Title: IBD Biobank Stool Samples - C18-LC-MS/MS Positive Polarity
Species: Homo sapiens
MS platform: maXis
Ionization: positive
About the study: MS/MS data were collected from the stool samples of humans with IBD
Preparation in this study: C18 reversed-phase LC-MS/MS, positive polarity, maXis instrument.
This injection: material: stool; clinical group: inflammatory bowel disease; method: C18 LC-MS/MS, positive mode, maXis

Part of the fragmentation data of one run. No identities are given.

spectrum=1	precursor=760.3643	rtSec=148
m/e|Int. (%)
101.0686|40.38
159.0717|33.33
200.0994|17.22
286.1307|16.66
287.1273|100.00
288.1299|29.17
357.1681|14.89
400.2082|34.52
457.2304|18.20
474.2438|27.71
572.2520|17.36
573.2552|16.08
643.2832|18.55
760.3649|23.25
END

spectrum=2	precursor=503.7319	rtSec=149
m/e|Int. (%)
112.0822|50.98
117.0613|45.58
120.0753|69.97
145.0555|80.96
171.0687|31.40
172.0649|35.72
199.0981|70.31
227.0942|64.75
231.1024|29.61
259.0938|45.48
287.1382|100.00
344.1672|73.58
384.1750|29.79
500.2611|54.49
END

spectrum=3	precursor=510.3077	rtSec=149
m/e|Int. (%)
120.0754|5.44
126.0509|4.22
136.0685|4.76
167.1118|3.69
187.1004|92.82
188.1033|9.94
195.1040|4.98
199.1714|7.74
200.1762|2.58
227.1654|7.40
263.0936|2.64
284.1493|100.00
285.1516|16.47
286.1535|2.14
END

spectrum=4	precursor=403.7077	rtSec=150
m/e|Int. (%)
120.0756|100.00
129.0972|91.26
132.0951|34.06
141.0929|14.11
147.0394|22.01
159.0716|17.21
169.0525|25.39
186.0791|16.65
191.0744|15.23
195.1049|16.27
215.1279|15.89
276.1578|16.65
283.0905|15.81
284.0757|15.15
END

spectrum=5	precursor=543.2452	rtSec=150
m/e|Int. (%)
110.0665|31.74
200.1310|33.59
201.1201|19.98
203.0931|27.98
215.1286|19.41
228.1262|29.61
229.1418|15.66
279.1224|100.00
316.1335|23.82
324.1204|29.44
336.1901|21.29
439.1392|30.00
482.1765|16.15
510.1728|16.48
END

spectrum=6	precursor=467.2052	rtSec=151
m/e|Int. (%)
120.0690|100.00
121.0728|11.47
176.0894|78.81
177.0924|11.59
186.0734|16.72
187.1262|60.25
188.1290|14.39
197.1086|11.95
213.0705|13.29
215.1176|22.49
219.1134|28.15
221.1066|74.41
231.0904|42.60
249.0986|41.19
END

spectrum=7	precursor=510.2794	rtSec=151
m/e|Int. (%)
120.0689|5.35
126.0441|4.12
136.0625|5.01
159.0751|4.23
167.1003|3.49
187.0903|89.79
188.0918|8.30
195.0948|4.64
199.1621|8.97
201.1048|3.60
227.1535|7.60
229.1342|4.20
284.1333|100.00
285.1352|14.07
END

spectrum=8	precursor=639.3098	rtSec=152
m/e|Int. (%)
102.0458|3.88
116.0581|4.75
157.1187|5.34
185.1100|28.42
186.1143|4.83
211.1233|5.81
213.1025|100.00
214.1058|16.32
215.1153|5.18
314.1407|28.12
315.1431|3.74
399.2206|4.29
441.1914|5.46
442.1891|4.04
END

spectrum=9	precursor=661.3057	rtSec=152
m/e|Int. (%)
173.0733|55.18
173.1096|58.69
185.1451|100.00
201.1016|59.91
213.1373|89.65
216.0743|40.11
217.0589|66.02
233.1247|37.01
270.1161|32.03
288.1250|40.19
330.1312|65.82
429.1889|65.09
542.2601|30.18
661.3060|23.41
END

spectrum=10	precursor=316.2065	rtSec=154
m/e|Int. (%)
120.0727|2.29
129.0949|2.81
130.0441|2.04
132.0945|7.17
157.1250|100.00
158.1280|15.22
159.1284|2.54
185.1181|11.68
199.1698|6.70
245.1736|9.57
END

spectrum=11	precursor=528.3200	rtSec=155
m/e|Int. (%)
183.1435|3.49
185.1584|56.59
186.1610|7.98
187.1005|5.64
203.0952|100.00
204.0981|10.55
209.0959|4.04
211.1349|3.87
213.1520|44.53
214.1550|6.93
316.1755|11.85
326.2308|3.96
525.2672|7.58
526.2724|5.17
END

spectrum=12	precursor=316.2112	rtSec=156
m/e|Int. (%)
110.0663|10.64
120.0767|8.59
130.0851|6.71
132.0976|11.95
136.0670|7.80
144.0746|10.75
157.1282|100.00
158.1284|22.31
159.0867|7.80
185.1220|11.95
199.1706|7.86
223.1470|8.48
245.1762|15.43
297.1146|6.83
END

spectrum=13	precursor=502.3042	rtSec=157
m/e|Int. (%)
155.1116|40.21
171.1057|72.71
173.1215|78.86
185.1567|37.72
201.1154|24.19
212.1310|35.50
226.1458|35.21
231.1610|35.94
240.1244|29.71
254.1400|100.00
263.1283|24.99
272.1488|64.84
325.2094|53.08
353.2049|26.07
END

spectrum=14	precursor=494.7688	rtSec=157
m/e|Int. (%)
129.0979|37.35
136.0700|10.44
159.1070|9.13
173.1214|100.00
174.1250|9.36
197.1192|8.75
201.1156|14.43
215.1302|11.42
226.1092|17.77
231.0880|21.40
244.1190|17.35
283.0972|9.17
345.1618|9.89
440.2310|8.51
END

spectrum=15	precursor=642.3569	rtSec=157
m/e|Int. (%)
157.0909|28.12
185.0853|30.57
187.1001|35.69
199.1718|26.46
205.1105|22.07
213.1148|36.13
242.1410|26.81
299.1231|20.78
302.1594|100.00
325.1739|41.06
343.1830|27.03
416.1948|26.25
441.2167|32.01
642.3536|40.55
END

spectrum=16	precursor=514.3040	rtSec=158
m/e|Int. (%)
120.0766|9.54
136.0700|39.01
159.0513|8.79
185.1578|5.61
187.1002|100.00
187.1369|11.28
188.1036|8.28
191.0774|5.91
197.1204|25.15
215.1320|6.89
223.0984|12.68
229.1458|8.12
295.1543|6.41
310.1994|6.77
END

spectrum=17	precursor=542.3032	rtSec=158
m/e|Int. (%)
120.0756|28.17
129.0973|38.72
169.0891|33.86
185.1583|100.00
186.1168|35.42
199.1001|82.13
215.1309|33.40
227.0936|80.66
229.1461|38.45
283.1297|59.52
357.1999|37.79
376.7064|30.00
436.2281|36.52
436.7341|27.08
END

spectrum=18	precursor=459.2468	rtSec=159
m/e|Int. (%)
129.0962|44.09
136.0696|9.15
172.1067|14.29
173.1205|100.00
174.1232|14.25
201.1135|15.49
215.1290|39.16
217.1266|10.65
226.1083|19.19
229.1432|11.90
242.1384|18.21
244.1175|10.36
345.1595|10.41
440.2271|11.28
END

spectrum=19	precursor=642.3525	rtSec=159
m/e|Int. (%)
173.1184|12.78
187.0992|29.69
213.1138|33.23
214.1470|11.43
227.0911|12.87
242.1384|22.42
284.1849|15.91
302.1572|13.35
325.1712|18.77
326.1610|14.76
343.1806|25.71
344.1665|28.49
441.2148|100.00
442.2161|32.69
END

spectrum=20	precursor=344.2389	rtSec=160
m/e|Int. (%)
120.0758|8.86
132.0949|11.54
185.1564|100.00
186.1604|8.81
199.1695|25.22
213.1503|11.01
224.0984|9.48
227.1069|7.04
231.1584|40.06
245.1752|11.63
251.1057|7.09
254.1056|19.06
255.1090|6.41
273.1125|10.10
END

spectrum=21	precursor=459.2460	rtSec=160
m/e|Int. (%)
129.0961|61.67
136.0676|18.87
155.1098|20.43
173.1188|100.00
183.1040|23.41
200.1294|29.57
201.1124|23.10
211.0945|20.43
215.1286|29.47
226.1060|24.19
228.1223|62.06
242.1392|16.58
244.1178|21.17
296.1834|17.72
END

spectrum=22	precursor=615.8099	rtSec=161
m/e|Int. (%)
129.0951|31.76
136.0691|100.00
169.1247|42.07
185.0816|14.50
197.1195|23.44
226.1057|17.09
244.1176|15.64
249.1472|75.73
260.1840|27.15
277.1405|18.91
312.1400|15.43
341.1643|29.61
429.2122|22.67
472.2541|33.98
END

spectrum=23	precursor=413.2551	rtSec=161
m/e|Int. (%)
103.0467|3.73
129.0939|3.79
157.1253|27.73
159.0811|3.97
160.0327|5.78
171.1047|3.67
183.1419|12.31
185.1185|8.61
199.1701|5.03
229.1430|100.00
230.1469|15.59
231.1603|3.70
259.0900|3.70
342.2174|3.88
END

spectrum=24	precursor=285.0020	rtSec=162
m/e|Int. (%)
92.0433|15.03
108.0376|99.27
109.0399|6.82
130.0076|15.61
132.0045|4.93
156.0011|100.00
157.0024|6.20
157.9969|3.41
184.0611|2.29
END

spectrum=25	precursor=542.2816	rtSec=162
m/e|Int. (%)
146.1060|3.17
155.0712|4.51
173.0793|22.63
183.0639|8.25
183.1360|4.07
201.0729|28.81
201.1091|4.28
202.0767|4.21
215.1220|2.57
217.1074|3.27
229.1390|100.00
230.1419|13.82
314.1490|3.00
342.2152|3.50
END

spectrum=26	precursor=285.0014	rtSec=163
m/e|Int. (%)
92.0433|15.94
108.0372|100.00
109.0401|5.41
130.0077|14.18
132.0044|2.33
156.0007|75.98
157.0034|6.09
157.9968|3.96
END

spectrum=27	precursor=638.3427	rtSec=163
m/e|Int. (%)
136.0664|2.60
169.0849|3.02
183.1358|16.32
186.1103|27.49
211.1292|13.56
214.1030|16.98
215.1240|100.00
216.1261|10.62
311.1488|13.65
312.1526|2.58
328.1989|3.02
424.2242|3.81
425.2445|18.60
426.2475|4.13
END

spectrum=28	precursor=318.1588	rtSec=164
m/e|Int. (%)
127.0771|8.69
130.0563|20.68
132.0714|42.68
141.0926|10.30
142.0549|15.42
144.0695|42.41
159.0801|100.00
160.0643|8.29
160.0850|12.77
169.0846|15.49
170.0483|21.69
183.1353|11.52
186.1100|22.49
241.0793|19.93
END

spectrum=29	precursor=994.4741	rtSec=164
m/e|Int. (%)
138.0441|2.72
195.0989|3.05
227.1590|5.50
421.2473|3.04
508.2009|4.44
574.2277|3.83
637.2352|2.92
671.2786|10.56
672.2801|4.49
752.4230|3.09
768.3229|100.00
769.3262|35.62
770.3270|11.11
994.4723|21.96
END

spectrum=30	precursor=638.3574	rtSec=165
m/e|Int. (%)
120.0750|6.25
159.0839|18.40
171.1055|5.71
183.1401|19.38
186.1144|26.81
211.1339|14.48
214.1083|17.83
215.1289|100.00
216.1316|13.70
221.1178|14.10
244.1177|17.05
284.1819|10.72
311.1567|12.88
425.2550|14.48
END

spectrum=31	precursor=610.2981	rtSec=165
m/e|Int. (%)
120.0741|100.00
159.1048|47.00
187.0994|70.65
215.1289|80.37
219.1013|46.12
229.1416|59.42
235.0995|41.31
263.1251|49.24
268.1537|44.17
276.1211|41.02
282.1699|48.80
286.1617|39.38
299.1221|47.75
315.1319|42.68
END

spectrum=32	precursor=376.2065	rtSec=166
m/e|Int. (%)
104.0463|9.04
120.0752|100.00
124.1053|8.95
169.1256|13.49
170.0501|9.50
172.1078|21.44
185.1556|13.49
188.0615|6.84
210.1182|8.22
217.1247|26.76
245.1154|6.84
263.1249|10.24
273.1450|14.27
331.1443|6.88
END

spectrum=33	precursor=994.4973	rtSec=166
m/e|Int. (%)
138.0475|7.12
199.1673|9.15
204.0768|7.45
245.0646|8.33
276.1587|6.57
285.0041|5.97
463.2055|7.56
513.1933|8.82
671.2917|24.71
752.4196|6.35
768.3392|100.00
769.3451|43.29
770.3427|12.71
994.4897|19.84
END

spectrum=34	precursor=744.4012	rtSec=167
m/e|Int. (%)
120.0758|11.24
187.1016|9.47
213.1153|100.00
214.1187|21.08
215.1278|9.41
247.1337|14.00
268.1545|19.73
286.1665|14.84
334.1640|15.50
346.2000|8.64
415.2168|19.81
433.2262|36.23
514.2840|8.57
532.2922|15.87
END

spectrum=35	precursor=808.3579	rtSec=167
m/e|Int. (%)
169.0909|82.28
235.0979|28.30
240.1610|34.86
263.0940|20.72
268.1557|67.87
279.1236|98.34
280.1268|17.03
337.1757|16.50
360.1413|59.18
383.1795|23.84
431.1753|100.00
432.1756|23.45
502.2470|24.46
530.2422|58.20
END

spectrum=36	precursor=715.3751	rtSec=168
m/e|Int. (%)
157.1280|24.44
172.0657|32.10
185.1217|26.95
270.0635|19.32
287.0888|100.00
355.1492|26.95
358.1249|29.93
372.1748|16.30
400.1712|24.69
426.1828|18.48
443.2077|16.09
454.1795|17.54
471.2026|29.20
584.2858|18.38
END

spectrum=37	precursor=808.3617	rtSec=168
m/e|Int. (%)
136.0703|31.76
169.0915|100.00
228.1258|33.69
235.1011|23.02
263.0933|38.67
268.1560|68.95
279.1255|99.85
360.1452|39.65
383.1780|21.46
431.1766|85.06
432.1802|33.40
502.2470|21.89
530.2456|74.37
531.2469|30.64
END

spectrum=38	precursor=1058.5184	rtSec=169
m/e|Int. (%)
187.0983|18.48
204.0837|19.15
226.1139|15.59
229.1437|19.26
282.1703|22.50
354.1681|19.04
488.2439|13.70
571.2873|53.22
572.2914|13.92
670.3126|15.26
718.3508|14.15
769.4020|71.73
770.4045|14.03
1058.5154|100.00
END

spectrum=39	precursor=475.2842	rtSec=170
m/e|Int. (%)
120.0790|25.10
121.0814|2.97
183.1459|3.36
219.1456|13.98
220.1480|2.03
229.1512|100.00
230.1535|11.13
247.1390|3.10
376.2161|3.95
END

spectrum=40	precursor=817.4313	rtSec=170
m/e|Int. (%)
131.1151|16.75
132.0996|17.70
219.1077|27.51
229.1505|100.00
242.1457|88.72
313.1815|65.53
348.1475|27.15
432.2506|20.13
460.2451|22.56
476.2045|16.63
561.2894|16.55
589.2879|49.80
590.2934|25.71
817.4280|37.87
END

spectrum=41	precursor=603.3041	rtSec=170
m/e|Int. (%)
130.0627|18.58
132.0780|16.50
143.1152|63.28
159.0885|100.00
160.0916|14.29
171.1100|58.98
187.0826|11.80
270.1194|15.72
287.1336|72.46
288.1325|24.23
298.1134|22.28
300.1499|36.50
304.1595|34.23
486.2271|13.48
END

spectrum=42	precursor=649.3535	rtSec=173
m/e|Int. (%)
120.0800|81.05
157.1326|100.00
185.1277|88.87
187.0709|21.14
235.1079|48.00
256.1647|16.47
263.1012|44.21
271.0588|16.47
279.1702|40.28
300.1561|25.27
334.1385|32.54
371.1884|42.38
447.2230|16.14
490.2605|21.72
END

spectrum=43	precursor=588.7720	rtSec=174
m/e|Int. (%)
120.0810|100.00
185.1304|50.59
191.1185|43.12
201.1232|45.68
217.1351|35.42
218.1097|43.36
219.1499|48.95
227.1755|45.21
241.0799|43.12
247.1422|63.62
312.1591|36.84
313.1859|35.42
397.1697|65.04
558.0148|47.56
END

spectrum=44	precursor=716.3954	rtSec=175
m/e|Int. (%)
120.0798|35.23
224.1014|24.32
229.1548|100.00
284.1372|26.07
313.1860|16.26
323.1688|25.85
341.1807|24.54
371.1723|18.09
376.2226|23.00
442.2465|17.50
460.2519|27.39
470.2385|25.12
488.2474|18.02
716.3943|23.00
END

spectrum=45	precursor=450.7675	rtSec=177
m/e|Int. (%)
134.0614|18.21
142.0856|54.79
159.0918|22.25
170.0850|16.48
173.1276|18.07
185.1652|35.84
187.1066|100.00
188.1104|22.40
189.0560|16.61
191.0338|20.96
213.1582|22.83
239.1516|23.56
274.1428|77.00
369.2566|19.36
END

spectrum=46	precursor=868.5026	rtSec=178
m/e|Int. (%)
116.0701|1.52
143.1197|1.20
169.0988|1.62
199.1818|1.27
227.1001|3.45
227.1750|2.22
229.1534|1.47
306.1453|3.31
328.1453|3.67
514.2377|1.58
532.2391|9.55
533.2375|2.20
866.4861|1.50
868.5032|100.00
END

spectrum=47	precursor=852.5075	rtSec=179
m/e|Int. (%)
119.0461|1.37
187.1084|1.32
229.1552|1.50
243.1126|1.41
244.0895|1.20
256.1149|1.18
263.1395|1.52
299.1376|1.24
318.1784|1.52
389.1449|1.23
648.2279|1.27
706.2912|1.23
850.4895|2.10
852.5075|100.00
END

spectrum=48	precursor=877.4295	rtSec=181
m/e|Int. (%)
159.0928|40.62
185.1661|36.96
228.1319|42.14
246.1425|61.87
284.1359|100.00
412.1963|37.16
512.2482|36.60
529.2730|74.12
530.2793|29.49
569.2227|36.96
586.2409|34.11
682.2977|35.06
699.3234|43.48
798.3911|59.96
END

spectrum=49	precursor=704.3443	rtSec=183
m/e|Int. (%)
120.0795|16.59
130.0665|23.75
136.0755|78.52
159.0913|40.16
217.1303|15.45
249.1582|100.00
263.0993|24.72
277.1536|31.54
278.1118|29.93
284.1372|14.55
334.1433|21.64
391.1958|19.95
401.2321|14.66
617.2689|18.47
END

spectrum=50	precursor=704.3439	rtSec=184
m/e|Int. (%)
120.0798|33.76
136.0755|100.00
159.0902|53.42
215.1367|18.38
235.1072|16.88
249.1590|76.32
250.1623|22.92
277.1547|37.21
278.1149|18.30
284.1348|20.24
302.1466|34.67
317.1134|16.04
401.2330|18.23
617.2747|16.71
END

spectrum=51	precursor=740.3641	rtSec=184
m/e|Int. (%)
120.0796|28.88
129.1039|23.10
136.0753|100.00
157.1331|60.79
159.0917|42.55
185.1288|38.13
217.1315|25.39
233.0936|32.52
256.1406|40.11
278.1107|28.42
284.1389|31.01
334.1365|24.32
348.1872|39.67
463.1845|41.19
END

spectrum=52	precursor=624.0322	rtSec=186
m/e|Int. (%)
331.9537|2.13
393.9708|3.26
455.9867|2.41
475.9920|2.68
477.9880|4.81
540.0049|12.17
558.0153|3.54
622.0286|100.00
624.0316|2.22
END

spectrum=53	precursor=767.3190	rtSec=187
m/e|Int. (%)
120.0803|66.50
129.1015|18.63
197.1281|19.47
227.1070|19.75
229.1588|19.47
265.1550|19.75
584.2432|18.48
662.7730|20.03
723.8018|49.44
743.3068|18.63
745.8044|48.61
758.3016|31.64
758.8134|25.78
767.3160|100.00
END

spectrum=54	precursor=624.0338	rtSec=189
m/e|Int. (%)
393.9688|3.33
415.9696|2.53
455.9851|2.74
475.9933|2.52
477.9873|4.64
540.0054|13.56
558.0154|4.36
622.0291|100.00
624.0326|2.06
END

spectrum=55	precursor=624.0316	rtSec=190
m/e|Int. (%)
393.9688|3.27
415.9718|2.03
455.9862|2.64
475.9915|3.55
477.9880|5.08
540.0044|15.37
558.0151|4.58
622.0285|100.00
624.0311|2.89
END

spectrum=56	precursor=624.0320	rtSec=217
m/e|Int. (%)
393.9691|2.85
413.9748|2.39
455.9854|2.52
475.9932|2.51
477.9885|4.85
540.0041|13.10
558.0142|4.04
622.0289|100.00
624.0319|2.54
END

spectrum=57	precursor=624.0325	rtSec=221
m/e|Int. (%)
393.9708|3.06
413.9742|2.46
415.9722|2.03
455.9852|2.55
475.9914|2.17
477.9879|4.71
540.0053|12.21
558.0150|4.06
622.0287|100.00
624.0319|2.71
END

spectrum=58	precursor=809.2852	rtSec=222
m/e|Int. (%)
241.1319|25.07
281.1244|20.00
283.1072|19.35
299.1373|51.17
315.1312|14.59
317.1090|14.92
429.1596|18.03
457.1570|35.08
475.1657|52.78
476.1750|22.29
615.2430|14.26
633.2484|30.49
634.2593|26.88
809.2820|100.00
END

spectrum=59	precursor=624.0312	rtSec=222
m/e|Int. (%)
393.9695|2.95
455.9868|2.04
475.9919|2.52
477.9872|5.92
540.0053|11.55
558.0151|4.03
622.0295|100.00
624.0323|2.21
END

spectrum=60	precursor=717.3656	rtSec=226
m/e|Int. (%)
102.0666|7.94
133.0878|8.48
177.1114|7.94
187.1388|19.53
241.1359|10.62
281.0727|7.94
299.1379|9.12
315.1666|8.48
347.1259|7.94
555.3143|16.31
583.2542|8.80
584.2435|8.58
596.4633|8.04
717.3608|100.00
END

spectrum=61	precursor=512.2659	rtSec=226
m/e|Int. (%)
123.0833|11.36
159.1246|22.55
187.0975|13.56
206.1513|12.54
211.1479|18.31
213.1613|11.52
215.1985|11.52
223.1080|14.58
312.9052|12.54
321.2552|14.40
337.2342|100.00
338.2347|34.06
339.2654|28.12
453.2352|12.04
END

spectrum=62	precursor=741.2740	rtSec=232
m/e|Int. (%)
104.0569|7.71
129.0983|11.16
136.0745|7.40
159.1186|9.70
279.1097|14.28
297.1229|32.42
362.1052|8.03
429.9461|7.71
455.1437|15.54
523.2300|29.20
524.2411|10.95
537.2574|7.82
565.2409|13.24
741.2736|100.00
END

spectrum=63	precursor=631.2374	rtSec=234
m/e|Int. (%)
180.1046|7.89
217.0923|6.62
227.0807|11.94
228.0887|4.35
241.0954|18.25
242.0972|4.43
267.1138|4.78
269.0867|7.43
287.1020|5.28
301.1140|4.00
345.1431|100.00
346.1477|29.64
347.1497|6.47
371.1248|3.47
END

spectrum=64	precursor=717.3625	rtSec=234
m/e|Int. (%)
73.9696|8.73
134.9217|9.12
201.1420|12.43
216.0948|9.52
243.1465|10.05
309.7838|8.73
339.1947|9.39
491.4822|8.73
555.3170|16.14
606.3248|9.12
654.2941|8.86
680.2433|9.52
684.0540|9.66
717.3701|100.00
END

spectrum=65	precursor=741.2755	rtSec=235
m/e|Int. (%)
120.0807|21.83
177.0591|19.04
191.0993|15.28
213.0782|16.27
254.1348|14.49
279.1128|16.47
295.2538|14.88
297.1236|34.33
298.1287|15.08
434.1688|15.87
455.1367|16.87
523.2333|17.07
655.0112|15.67
741.2752|100.00
END

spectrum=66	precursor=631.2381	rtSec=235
m/e|Int. (%)
124.0822|5.90
133.0853|5.82
174.0976|6.29
177.1147|6.05
180.1023|7.17
213.1033|8.69
227.0772|12.67
241.0958|10.28
269.0914|7.01
285.1263|8.61
287.0966|6.77
299.1346|10.60
345.1431|100.00
346.1465|21.19
END

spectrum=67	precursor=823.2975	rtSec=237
m/e|Int. (%)
136.0740|32.06
190.0818|24.45
241.1360|27.71
299.1052|24.18
299.1380|81.54
300.1371|28.27
301.1170|46.73
315.1330|47.56
475.1669|50.00
476.1788|35.33
601.2059|32.06
647.2740|63.04
648.2690|37.23
823.2961|100.00
END

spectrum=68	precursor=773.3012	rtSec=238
m/e|Int. (%)
279.1067|14.09
311.1365|17.68
313.2006|12.29
339.1384|18.79
473.1536|18.65
474.1839|11.88
537.2450|12.43
597.2657|26.39
598.2875|12.29
639.2855|18.92
755.2806|33.69
756.2915|13.40
771.3047|14.78
773.3003|100.00
END

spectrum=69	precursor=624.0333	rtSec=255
m/e|Int. (%)
331.9530|2.22
393.9681|2.56
415.9698|2.18
455.9871|2.46
475.9930|2.62
477.9881|5.15
540.0054|11.74
558.0150|3.87
622.0287|100.00
624.0323|2.40
END

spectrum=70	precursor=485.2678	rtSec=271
m/e|Int. (%)
139.1004|8.89
157.0992|9.14
161.8585|7.93
162.1115|100.00
186.9400|7.81
191.1516|7.81
222.1206|8.29
227.1134|9.97
323.1174|8.65
324.1648|9.74
342.2070|12.74
345.1476|8.78
426.1894|10.34
438.6953|9.14
END

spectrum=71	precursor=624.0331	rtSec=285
m/e|Int. (%)
393.9688|3.40
413.9750|2.16
455.9858|2.87
475.9913|2.74
477.9885|6.45
540.0042|14.70
558.0162|4.60
622.0290|100.00
624.0307|2.29
END

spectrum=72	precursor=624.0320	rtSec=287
m/e|Int. (%)
393.9696|2.28
455.9862|2.94
475.9936|2.54
477.9872|4.54
540.0054|12.08
558.0163|4.53
622.0292|100.00
624.0349|2.24
END

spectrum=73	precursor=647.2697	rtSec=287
m/e|Int. (%)
190.0844|15.60
205.0946|15.20
229.0937|11.04
253.1379|12.56
285.1249|10.84
286.1293|11.65
299.1404|100.00
300.1395|23.71
301.1183|18.44
327.1340|27.76
328.1385|12.56
441.1640|16.00
443.1829|24.41
647.2657|52.88
END

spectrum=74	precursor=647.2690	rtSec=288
m/e|Int. (%)
205.0974|10.46
253.1456|11.99
255.1136|9.33
286.1276|14.64
299.1390|100.00
300.1416|11.10
301.1243|9.01
302.1617|9.97
327.1373|15.69
328.1380|10.54
331.1199|10.70
441.1632|15.53
443.1805|30.81
647.2687|25.34
END

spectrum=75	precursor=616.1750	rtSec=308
m/e|Int. (%)
119.0939|13.82
299.1065|15.26
299.1356|43.63
303.2068|14.90
337.1952|12.03
356.1500|20.29
437.1896|35.91
438.1985|18.85
439.2033|12.21
540.0058|36.25
557.1608|46.31
558.1561|31.79
614.1759|27.47
616.1771|100.00
END

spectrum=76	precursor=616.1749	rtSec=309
m/e|Int. (%)
194.8131|7.62
299.0995|9.08
299.1384|30.83
300.1425|17.71
317.1118|19.51
421.3631|8.75
437.1935|15.81
438.1929|11.32
455.9819|9.08
557.1604|53.81
558.1677|15.03
559.1805|8.07
614.1807|19.17
616.1750|100.00
END

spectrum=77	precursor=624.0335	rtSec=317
m/e|Int. (%)
331.9531|2.05
393.9706|3.43
413.9780|2.13
455.9867|4.18
475.9920|4.47
477.9884|5.94
540.0056|13.31
541.0056|2.10
558.0147|4.49
622.0291|100.00
624.0300|2.51
END

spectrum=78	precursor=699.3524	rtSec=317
m/e|Int. (%)
208.0639|11.23
257.1350|11.23
302.1248|12.63
333.1086|11.93
337.0164|12.28
337.2076|13.85
356.1687|12.99
429.2294|12.46
437.1923|31.93
438.1946|14.56
447.2715|11.40
537.2996|25.61
697.3361|16.49
699.3528|100.00
END

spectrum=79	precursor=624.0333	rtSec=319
m/e|Int. (%)
393.9691|3.63
413.9762|2.28
455.9869|2.58
475.9918|3.78
477.9877|6.14
540.0051|11.67
541.0073|2.24
558.0155|4.68
622.0291|100.00
END

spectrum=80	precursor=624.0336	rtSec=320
m/e|Int. (%)
331.9533|2.18
393.9693|2.99
413.9757|2.07
455.9863|3.09
475.9905|3.17
477.9887|5.41
540.0052|13.09
558.0147|4.53
622.0287|100.00
624.0337|2.73
END

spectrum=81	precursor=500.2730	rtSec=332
m/e|Int. (%)
98.0603|9.54
120.9717|9.54
121.0891|10.13
162.0987|9.39
195.0020|100.00
266.9323|17.74
306.2763|28.32
307.2719|9.99
311.3040|13.27
319.0923|9.99
406.1287|10.58
437.1849|15.94
438.1873|10.13
440.2077|9.84
END

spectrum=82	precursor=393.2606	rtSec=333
m/e|Int. (%)
144.9584|4.02
149.0236|4.57
151.0692|3.68
184.0766|3.35
223.0399|3.63
228.9684|4.13
277.1014|3.63
311.1708|5.13
311.9848|4.29
327.0022|3.57
352.9387|4.13
355.2179|3.46
375.9622|3.40
393.2600|100.00
END

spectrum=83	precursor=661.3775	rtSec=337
m/e|Int. (%)
147.1156|27.76
164.1196|11.96
175.1495|16.27
263.2356|15.78
317.1801|19.46
330.9935|12.92
333.1233|13.56
337.2703|100.00
365.2653|21.53
393.2559|16.11
437.2006|20.41
487.3693|14.51
500.3150|13.23
619.9838|12.28
END

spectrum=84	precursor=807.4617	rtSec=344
m/e|Int. (%)
391.2444|7.21
392.2438|4.24
393.2605|88.48
393.3192|3.21
394.2605|27.27
395.2730|3.64
437.1925|100.00
438.1935|24.78
439.1969|2.93
END

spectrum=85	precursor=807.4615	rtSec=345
m/e|Int. (%)
391.2448|13.89
392.2485|5.36
393.2600|100.00
393.3240|3.64
393.3702|2.37
394.2627|32.57
395.2719|7.92
435.1844|2.28
437.1917|81.79
438.1962|25.02
439.1942|4.93
END

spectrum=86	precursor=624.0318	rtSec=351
m/e|Int. (%)
393.9688|4.04
413.9761|2.05
415.9702|2.05
455.9861|3.30
475.9926|3.66
477.9890|5.30
540.0046|12.76
541.0070|2.10
558.0162|3.85
622.0292|100.00
624.0342|2.19
END

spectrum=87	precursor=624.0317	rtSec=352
m/e|Int. (%)
393.9694|3.39
413.9743|2.22
455.9878|3.23
475.9928|2.71
477.9899|6.23
540.0047|14.49
558.0139|5.41
622.0291|100.00
624.0323|2.78
END

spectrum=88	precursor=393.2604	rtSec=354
m/e|Int. (%)
93.8605|14.10
149.0216|13.77
153.0374|11.94
154.9426|13.43
213.0232|11.44
237.9673|12.60
303.2243|11.77
333.1069|11.94
335.1918|19.57
337.2001|11.94
373.9586|13.43
391.1704|19.40
391.2440|57.71
393.2575|100.00
END

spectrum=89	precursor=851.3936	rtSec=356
m/e|Int. (%)
104.1076|14.25
105.1094|4.17
118.0658|3.26
337.2721|3.04
356.3153|3.15
437.1922|100.00
438.1957|33.08
439.2040|4.61
483.2489|12.67
484.2502|6.30
485.2495|3.22
520.3401|3.37
542.3197|19.70
543.3311|4.61
END

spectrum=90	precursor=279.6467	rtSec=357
m/e|Int. (%)
104.1061|57.91
112.9901|58.74
118.9215|15.93
124.9988|50.63
136.9300|49.12
162.9457|43.95
172.9533|14.32
180.9575|44.48
181.0309|14.50
184.0731|100.00
185.0737|15.04
192.9537|15.56
198.9694|21.89
210.9679|15.75
END

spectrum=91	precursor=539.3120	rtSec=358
m/e|Int. (%)
104.1068|36.87
146.9817|18.64
184.0720|5.56
240.0996|3.32
254.9943|2.48
337.2061|2.83
337.2717|18.87
338.2726|2.62
473.1973|4.55
483.2469|100.00
484.2513|13.44
502.3283|7.55
503.3331|2.67
539.3104|2.82
END
